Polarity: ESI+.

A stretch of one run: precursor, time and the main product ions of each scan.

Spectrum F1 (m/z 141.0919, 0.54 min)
85.027 67
95.054 52
97.066 999
109.033 150
113.076 98
121.060 107
123.049 67
123.078 113
124.038 119
125.026 116
125.040 101
125.060 55
141.089 257

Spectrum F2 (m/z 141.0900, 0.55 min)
95.087 81
97.064 999
99.041 72
99.977 63
109.034 55
112.072 63
117.050 75
120.037 86
123.079 63
124.033 89
127.032 101
131.972 112
135.043 95
141.092 348

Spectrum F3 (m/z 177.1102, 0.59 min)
86.091 81
97.066 347
104.991 70
113.072 67
115.085 154
122.017 98
123.075 131
128.029 78
133.059 73
141.092 999
150.097 64
154.951 64
156.999 64
159.076 243

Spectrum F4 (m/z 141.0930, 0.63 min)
83.051 77
95.047 54
97.064 999
99.044 64
99.079 236
112.035 121
117.037 93
118.028 166
131.045 89

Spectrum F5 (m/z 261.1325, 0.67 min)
85.028 144
116.071 66
127.075 63
131.094 63
143.107 81
149.060 66
167.102 63
183.074 81
184.020 68
193.000 101
194.047 94
203.008 68
244.081 68
261.131 999

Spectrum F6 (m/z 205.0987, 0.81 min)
118.066 210
132.074 77
141.074 92
146.063 334
147.066 101
150.072 72
154.071 74
159.033 79
159.098 119
169.088 158
188.070 999
189.069 89
189.092 74
205.097 173

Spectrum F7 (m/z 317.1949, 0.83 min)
157.083 999
158.085 66
159.075 71
177.067 31
178.092 33
181.083 60
183.099 297
193.047 35
201.125 108
238.110 55
244.141 43
256.174 35
300.672 41
303.144 32

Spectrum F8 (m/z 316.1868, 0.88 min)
114.089 39
121.102 41
157.084 999
159.039 42
181.084 53
183.066 55
183.097 287
198.082 43
200.107 124
217.077 47
232.069 42
255.144 42
271.043 41
314.200 49

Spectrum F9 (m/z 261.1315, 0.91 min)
122.061 26
143.106 59
148.056 27
157.056 32
170.092 30
171.088 141
180.062 37
180.091 122
189.089 31
225.131 35
243.083 28
244.150 32
248.077 27
261.133 999

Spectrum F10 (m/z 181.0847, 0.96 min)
105.054 28
109.038 27
109.060 37
118.045 26
137.026 27
144.065 27
158.031 32
159.971 30
163.041 31
163.077 28
165.082 45
170.072 29
171.083 38
181.084 999

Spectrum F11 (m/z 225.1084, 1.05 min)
84.081 82
90.059 82
113.073 104
139.003 68
162.058 85
165.011 101
170.040 109
180.110 68
183.065 93
189.078 68
190.984 98
209.117 74
213.971 68
225.108 999

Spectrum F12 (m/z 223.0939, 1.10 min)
81.068 69
154.944 72
155.067 98
166.087 75
177.080 78
178.083 92
180.069 75
186.076 84
192.073 173
206.120 118
207.141 90
214.040 72
220.170 127
223.097 999

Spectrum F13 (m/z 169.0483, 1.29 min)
109.028 71
119.069 54
122.030 50
126.039 83
133.015 44
141.055 131
153.052 63
154.016 44
159.030 48
169.051 999

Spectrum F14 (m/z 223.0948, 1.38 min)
95.025 15
96.085 15
121.064 17
123.119 12
162.070 13
163.074 11
175.061 20
177.091 12
182.996 11
187.094 13
195.050 14
204.105 11
207.142 21
223.094 999

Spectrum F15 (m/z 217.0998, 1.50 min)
87.048 57
127.077 70
129.086 70
130.066 53
141.028 57
143.031 74
143.075 92
144.082 999
165.094 82
170.153 299
183.104 529
186.052 51
201.129 57
217.101 246

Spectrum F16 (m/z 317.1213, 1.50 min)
113.071 97
125.061 90
126.033 87
158.090 104
159.078 94
160.085 84
200.090 104
216.115 117
233.062 90
273.908 130
284.074 120
298.158 140
300.191 117
317.120 999

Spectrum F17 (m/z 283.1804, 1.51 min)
87.029 583
87.048 624
89.060 562
98.975 520
151.094 562
161.093 520
165.079 999
175.078 603
177.116 520
211.069 583
217.051 583
225.090 853
253.096 708
261.079 562

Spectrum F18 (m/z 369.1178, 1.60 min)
116.074 69
129.058 54
167.031 50
167.070 152
169.051 56
261.077 135
277.077 58
321.109 60
322.126 69
333.131 90
362.140 54
367.102 204
367.210 63
369.116 999

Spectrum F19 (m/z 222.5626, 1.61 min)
98.977 428
99.081 999
108.081 464
123.081 553
153.055 411
159.040 464
165.044 482
167.027 821
168.035 446
187.047 946
191.063 464
192.035 482
192.070 589
194.050 464

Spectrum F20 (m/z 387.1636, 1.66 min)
90.056 63
168.072 77
183.102 93
206.084 70
225.070 100
250.074 75
274.194 65
282.034 72
298.215 75
321.155 63
371.132 61
371.216 70
385.295 89
387.165 999

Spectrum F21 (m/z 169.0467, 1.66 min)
93.034 58
109.027 68
111.008 55
111.044 33
124.013 21
125.062 42
126.031 217
139.084 22
141.056 558
142.052 19
151.012 25
151.040 18
154.030 17
169.050 999

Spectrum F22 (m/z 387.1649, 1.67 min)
114.002 59
150.090 55
178.087 54
181.120 55
191.055 55
208.050 54
223.083 65
236.057 61
251.036 65
254.149 59
291.109 59
385.184 107
385.283 59
387.168 999

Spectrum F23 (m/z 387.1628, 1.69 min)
141.009 43
151.113 41
203.051 87
205.098 54
205.120 41
224.093 43
233.080 51
277.020 41
351.149 59
352.144 43
385.103 49
385.180 49
385.217 73
387.163 999

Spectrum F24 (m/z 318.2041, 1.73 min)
116.068 187
125.096 120
137.073 122
151.044 102
159.079 297
200.103 419
203.140 110
263.087 107
264.089 184
287.071 105
300.150 102
300.189 145
316.216 142
318.203 999

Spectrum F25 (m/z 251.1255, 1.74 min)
104.057 78
107.084 75
155.089 85
169.119 81
175.026 81
176.108 124
187.074 100
197.120 91
208.067 87
208.095 109
209.077 85
231.028 97
247.014 100
251.127 999

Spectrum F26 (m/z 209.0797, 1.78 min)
79.054 44
100.047 41
111.042 39
132.046 41
144.054 41
153.029 53
160.054 50
165.000 42
181.068 41
189.113 56
191.103 50
192.102 37
193.128 37
209.078 999

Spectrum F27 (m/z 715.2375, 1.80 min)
137.061 64
153.053 38
158.048 31
185.079 112
288.053 33
367.098 89
367.130 49
369.116 999
370.124 212
371.126 60
371.165 34
501.156 45
532.223 32
617.802 32

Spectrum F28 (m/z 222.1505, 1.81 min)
136.114 398
145.023 107
154.026 107
159.021 262
165.007 123
165.070 158
166.058 91
174.038 168
185.038 97
196.049 107
197.010 158
202.068 168
211.059 116
222.149 999

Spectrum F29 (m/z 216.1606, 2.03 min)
83.048 19
86.059 164
95.084 45
98.061 53
99.081 19
124.075 22
130.120 39
139.075 30
163.069 21
170.098 29
181.089 20
198.149 814
199.156 84
216.160 999

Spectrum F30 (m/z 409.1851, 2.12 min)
209.081 44
210.026 18
225.129 19
227.058 19
237.135 21
278.154 19
281.146 19
304.092 20
375.208 19
391.191 132
392.196 72
407.124 28
407.181 44
409.184 999

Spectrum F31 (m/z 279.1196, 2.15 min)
84.962 84
116.074 105
134.058 82
137.023 92
147.090 92
152.048 92
166.091 84
178.070 103
203.063 95
204.095 87
209.046 79
218.156 108
260.147 105
279.120 999

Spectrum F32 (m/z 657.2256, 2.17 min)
79.058 33
101.060 51
108.043 44
156.011 387
157.008 33
159.081 36
207.139 48
271.033 999
272.036 180
273.028 99
409.181 82
538.848 29
583.858 30
654.325 40

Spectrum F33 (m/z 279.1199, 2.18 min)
96.093 48
122.060 38
137.070 45
146.097 71
157.091 40
162.126 38
181.055 49
201.130 62
222.974 43
243.123 57
258.074 43
260.158 47
277.112 52
279.121 999

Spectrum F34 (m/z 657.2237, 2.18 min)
79.056 30
81.034 27
81.070 25
156.011 295
157.015 86
158.012 33
207.137 31
225.153 26
271.032 999
272.035 106
273.028 135
315.198 26
397.182 26
409.191 64

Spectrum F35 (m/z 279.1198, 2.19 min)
122.081 40
152.082 40
177.009 42
179.061 40
186.028 42
187.117 43
211.043 78
215.021 39
219.057 39
220.101 39
234.082 38
243.128 43
274.031 43
279.121 999

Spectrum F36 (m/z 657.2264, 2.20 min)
79.052 37
129.069 25
149.101 28
156.009 448
157.012 39
158.011 24
169.132 25
207.140 68
271.032 999
272.035 145
273.025 98
273.148 27
406.847 31
506.507 29

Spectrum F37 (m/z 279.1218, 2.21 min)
97.031 129
99.046 164
136.037 110
150.091 97
160.081 116
167.001 110
171.101 93
194.085 93
224.053 87
225.149 158
231.256 93
257.074 87
277.104 239
279.122 999

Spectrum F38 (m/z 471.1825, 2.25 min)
155.070 60
167.072 46
209.078 63
227.098 34
243.087 37
244.092 45
259.094 41
283.138 39
381.121 37
396.139 130
468.144 31
468.212 41
469.204 42
471.184 999

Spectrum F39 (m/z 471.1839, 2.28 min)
150.095 88
181.052 46
191.072 46
198.081 49
225.080 56
234.088 47
243.084 53
259.084 46
283.149 56
381.105 62
396.141 62
469.171 102
469.211 59
471.184 999

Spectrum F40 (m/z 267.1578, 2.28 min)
85.068 81
116.070 79
120.082 58
123.067 60
133.020 63
145.095 57
153.079 61
158.067 84
181.084 66
181.130 71
189.044 74
196.064 60
249.113 142
267.156 999

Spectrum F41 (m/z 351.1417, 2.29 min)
85.066 41
89.059 39
113.071 34
116.072 35
130.076 33
136.074 54
165.056 33
211.078 34
235.134 35
247.096 40
331.177 84
342.122 36
349.187 47
351.142 999

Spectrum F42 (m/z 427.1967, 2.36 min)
119.086 43
133.058 55
184.073 353
189.088 54
193.084 104
217.119 46
247.134 43
251.092 53
265.071 64
265.110 57
265.145 999
266.153 57
425.143 44
425.213 50

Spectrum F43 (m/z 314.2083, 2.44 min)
87.047 109
116.068 187
138.127 100
141.088 141
151.038 152
159.074 104
163.038 98
168.111 120
185.091 168
244.069 141
268.200 174
296.183 152
312.196 126
314.210 999

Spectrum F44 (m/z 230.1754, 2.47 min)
99.044 25
110.102 28
113.058 22
123.114 21
127.069 27
150.064 22
166.159 43
167.163 22
184.171 999
185.174 185
193.122 20
204.104 26
213.044 20
230.177 537

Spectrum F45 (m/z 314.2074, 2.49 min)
116.070 123
163.075 62
181.131 101
185.091 58
201.155 65
207.096 61
211.081 91
225.093 58
268.201 94
277.113 83
277.182 61
281.142 70
287.091 96
314.206 999

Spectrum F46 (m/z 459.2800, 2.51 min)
89.060 999
133.084 827
134.090 115
175.096 169
177.112 612
199.078 71
221.140 205
246.137 76
261.104 93
283.134 86
309.201 76
371.225 71
457.167 79
459.284 985

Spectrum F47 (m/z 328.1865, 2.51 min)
99.079 168
141.092 99
152.106 312
159.075 999
166.089 94
167.101 97
168.061 99
170.117 550
175.047 120
193.051 90
208.048 123
253.113 120
282.106 92
328.185 184

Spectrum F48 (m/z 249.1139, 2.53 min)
95.085 101
131.082 90
131.096 90
145.068 87
149.130 95
176.106 106
183.081 185
187.078 190
189.117 92
204.084 168
204.248 95
205.070 95
224.059 101
249.114 999

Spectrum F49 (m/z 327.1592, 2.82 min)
121.065 80
131.050 64
133.066 253
135.082 66
137.059 999
138.062 72
151.075 126
163.074 422
164.078 59
189.088 65
295.134 223
296.137 61
325.200 163
327.161 578

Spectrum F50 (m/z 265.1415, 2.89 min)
98.109 25
107.090 24
120.083 28
140.069 22
145.066 23
149.098 41
173.057 34
190.058 23
205.087 47
209.119 80
245.071 54
246.148 34
249.153 43
265.142 999

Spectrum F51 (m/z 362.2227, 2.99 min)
80.055 154
89.061 821
90.063 142
102.067 208
123.047 148
124.079 166
133.087 999
137.061 140
155.099 387
164.106 114
167.069 138
177.114 264
307.192 140
362.219 360

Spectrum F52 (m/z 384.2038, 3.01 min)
89.059 53
97.065 66
133.090 57
137.100 43
210.119 73
235.127 53
325.166 46
337.101 53
349.198 56
365.190 42
376.079 49
381.703 48
382.195 124
384.205 999

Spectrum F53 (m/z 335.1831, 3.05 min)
99.075 31
168.078 39
180.059 29
189.134 29
206.094 33
209.147 48
248.099 35
249.100 30
258.092 39
273.051 31
292.151 30
317.168 69
333.171 218
335.185 999

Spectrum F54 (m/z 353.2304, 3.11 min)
107.052 19
114.043 20
123.080 43
139.073 19
161.093 29
165.088 48
237.108 31
237.146 24
247.079 22
293.138 24
335.214 100
351.177 161
351.209 145
353.230 999

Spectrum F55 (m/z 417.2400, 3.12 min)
86.098 225
89.060 913
133.086 413
144.077 446
166.091 362
167.070 999
168.073 157
173.063 196
177.113 221
181.050 288
188.103 288
210.115 254
221.139 168
387.149 181

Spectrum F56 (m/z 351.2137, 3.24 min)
125.095 17
137.064 23
151.094 23
167.065 24
177.060 18
187.085 35
209.121 18
235.095 123
249.145 20
261.076 19
293.133 40
333.212 47
349.202 74
351.215 999

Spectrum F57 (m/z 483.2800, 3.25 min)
89.060 999
133.087 788
144.076 426
166.091 302
177.114 793
188.105 312
199.124 200
210.122 200
221.140 222
232.131 194
243.149 177
254.144 164
481.236 184
481.273 409

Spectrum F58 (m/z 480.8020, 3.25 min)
89.061 838
133.085 718
137.057 219
144.079 249
155.097 169
166.090 410
177.114 382
181.050 131
188.100 263
199.129 288
221.139 293
254.138 203
472.289 229
479.246 999

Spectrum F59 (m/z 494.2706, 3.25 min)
89.062 108
133.085 125
166.091 75
177.113 135
188.102 75
210.115 75
283.172 52
483.273 98
483.780 53
491.260 284
491.759 137
491.799 57
492.272 62
494.269 999

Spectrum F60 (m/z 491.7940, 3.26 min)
89.062 999
102.070 279
133.087 683
166.092 279
175.090 373
177.110 642
210.116 279
254.140 404
265.142 460
276.152 486
483.273 693
483.784 336
489.234 429
489.265 404

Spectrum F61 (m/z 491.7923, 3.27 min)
86.092 243
89.061 827
133.089 374
166.091 666
177.113 432
188.104 522
210.115 378
232.131 617
254.145 411
265.164 255
480.811 329
483.283 999
483.782 514
489.239 255

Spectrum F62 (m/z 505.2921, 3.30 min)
89.060 672
133.086 999
144.079 288
166.090 400
177.109 576
188.104 266
189.108 196
199.125 219
221.139 304
232.133 262
262.144 200
280.152 560
494.302 227
502.258 290

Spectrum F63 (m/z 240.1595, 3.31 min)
134.024 74
135.121 79
141.088 74
151.071 99
154.122 554
155.129 101
166.125 214
194.153 371
197.133 99
216.097 79
222.150 565
223.096 88
223.132 79
240.158 999

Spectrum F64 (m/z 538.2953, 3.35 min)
133.087 143
181.049 129
203.120 40
210.121 72
232.129 68
254.139 50
262.145 50
267.165 52
295.151 39
527.318 56
535.292 142
535.811 110
536.294 53
538.296 999

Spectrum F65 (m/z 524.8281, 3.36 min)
89.060 219
133.084 233
144.077 118
155.099 106
166.090 116
177.113 143
181.050 999
182.050 191
199.063 132
199.128 111
210.117 82
267.151 76
343.102 83
523.285 306

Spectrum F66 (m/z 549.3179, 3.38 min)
87.045 222
89.061 999
133.087 927
144.079 272
166.091 572
177.113 470
188.104 739
199.126 236
210.116 315
221.136 350
254.144 255
276.155 339
283.175 234
546.285 286

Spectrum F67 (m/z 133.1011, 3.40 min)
86.097 83
97.028 65
105.069 50
118.044 101
118.089 68
133.102 999

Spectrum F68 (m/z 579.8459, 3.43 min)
80.055 570
133.085 712
137.061 424
147.046 345
153.050 350
177.111 408
188.104 884
209.085 999
210.118 356
254.140 356
339.121 712
340.131 460
571.334 507
579.845 675

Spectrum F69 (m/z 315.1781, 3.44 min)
111.047 52
137.098 60
142.102 53
147.082 63
151.117 64
158.999 56
213.112 69
267.066 60
267.166 135
279.175 56
282.180 141
299.152 133
313.158 82
315.177 999

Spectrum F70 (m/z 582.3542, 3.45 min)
89.060 385
133.087 999
137.062 173
155.099 203
167.068 145
177.113 923
199.123 417
209.076 177
221.138 377
265.161 159
387.147 157
579.331 179
580.333 163
582.356 297

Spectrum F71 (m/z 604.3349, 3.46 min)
89.058 98
133.087 120
137.062 43
166.090 60
177.112 97
210.116 76
218.093 49
359.147 114
593.355 49
593.840 123
601.325 124
601.858 200
602.353 170
604.336 999

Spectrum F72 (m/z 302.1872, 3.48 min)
81.046 69
95.059 139
124.049 61
159.089 54
164.144 108
176.121 149
176.144 104
188.118 176
226.062 60
258.196 999
259.199 279
282.167 90
300.134 63
302.188 542

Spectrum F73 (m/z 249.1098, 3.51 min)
107.050 55
138.091 51
146.015 57
148.085 57
175.083 53
178.029 71
190.139 106
193.074 62
205.127 90
215.166 73
220.172 49
230.164 51
247.069 112
249.112 999

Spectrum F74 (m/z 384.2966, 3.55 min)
117.091 710
167.071 413
175.135 348
247.081 634
275.067 296
277.087 310
283.167 269
305.078 258
319.099 407
337.107 586
351.122 341
357.130 279
367.266 644
369.133 999

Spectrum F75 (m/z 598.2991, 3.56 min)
86.098 30
125.000 79
151.074 22
161.102 24
181.052 27
184.074 999
185.075 45
211.096 24
218.072 23
301.115 23
385.150 24
595.353 96
596.355 59
598.301 596

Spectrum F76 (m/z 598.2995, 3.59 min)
125.000 38
166.065 27
167.070 37
184.073 999
185.079 28
186.080 25
299.111 45
351.211 24
379.193 31
577.341 29
595.319 59
595.357 81
596.350 78
598.297 460

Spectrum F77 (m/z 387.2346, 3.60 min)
151.072 38
167.072 80
176.225 41
263.107 40
279.111 43
305.075 60
307.093 67
333.206 67
337.104 95
351.210 71
371.146 42
385.221 77
385.294 54
387.236 999

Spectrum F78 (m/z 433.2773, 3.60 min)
119.049 44
155.070 43
169.084 46
171.060 43
171.115 45
249.072 49
287.153 60
378.197 50
379.261 44
388.214 44
391.163 43
417.260 55
431.232 71
433.277 999

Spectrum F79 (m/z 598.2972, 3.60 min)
161.096 60
167.069 91
179.070 74
184.073 999
255.091 50
299.129 48
323.177 78
339.122 60
359.147 122
369.120 49
371.159 52
389.162 58
595.354 235
598.297 495

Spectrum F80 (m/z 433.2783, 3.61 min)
117.064 24
137.055 21
149.135 21
167.074 44
227.127 30
233.124 29
249.106 22
287.144 23
291.172 21
299.111 22
397.224 27
417.226 27
431.220 42
433.278 999

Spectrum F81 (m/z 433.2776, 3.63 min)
125.089 19
147.106 18
181.048 37
191.104 21
219.152 18
261.109 28
271.190 19
284.129 19
287.150 34
415.172 26
420.837 18
431.182 25
431.229 26
433.276 999

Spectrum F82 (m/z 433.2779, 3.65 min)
85.098 24
173.058 32
205.086 36
292.142 24
305.069 36
344.175 32
353.105 28
365.086 32
378.242 34
397.136 49
409.139 34
431.199 39
431.246 47
433.276 999

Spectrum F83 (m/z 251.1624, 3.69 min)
96.086 43
123.082 36
127.072 46
148.122 60
154.076 36
159.114 39
167.149 53
175.107 43
177.137 43
194.126 44
233.120 47
233.150 69
239.030 36
251.162 999

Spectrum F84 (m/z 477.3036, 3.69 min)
111.084 29
135.082 32
160.993 29
167.069 34
209.154 31
212.107 38
249.122 31
249.151 39
251.161 213
265.137 34
291.192 34
315.153 34
475.257 83
477.302 999

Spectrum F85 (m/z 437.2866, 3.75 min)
130.093 33
186.086 37
207.101 42
219.104 33
219.150 44
240.143 47
251.162 40
261.099 31
333.210 36
417.282 46
419.277 97
435.238 587
435.264 420
437.288 999

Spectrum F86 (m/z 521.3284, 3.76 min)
137.063 43
159.113 53
221.115 53
291.154 92
293.137 46
405.227 45
418.929 44
461.271 53
475.225 65
502.751 44
503.252 43
506.300 47
519.285 256
521.327 999

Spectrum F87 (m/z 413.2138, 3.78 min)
91.052 44
97.027 44
125.096 90
127.112 69
167.071 77
181.051 90
191.066 49
193.084 47
211.033 42
335.753 45
379.272 47
411.203 101
411.272 74
413.217 999

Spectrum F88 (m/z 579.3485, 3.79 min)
89.058 121
155.067 144
160.109 132
177.122 129
185.082 175
191.071 155
251.158 149
295.094 132
333.169 121
349.198 187
355.122 201
413.157 138
577.334 784
579.347 999

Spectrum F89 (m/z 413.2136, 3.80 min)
97.103 148
99.045 109
119.089 95
155.102 93
165.069 91
165.086 93
167.068 228
181.049 111
191.072 97
193.158 104
207.108 109
245.135 129
411.197 219
413.214 999

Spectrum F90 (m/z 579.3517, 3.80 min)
133.085 205
155.097 180
184.072 194
323.178 143
336.179 151
349.193 274
350.202 148
358.123 131
463.264 157
491.302 140
547.182 188
577.219 177
577.332 365
579.348 999

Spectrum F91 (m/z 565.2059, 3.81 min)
153.054 207
167.069 312
191.071 188
323.089 195
355.120 597
367.127 134
369.138 192
385.129 120
386.133 144
387.142 118
563.277 151
563.326 383
563.354 337
565.208 999
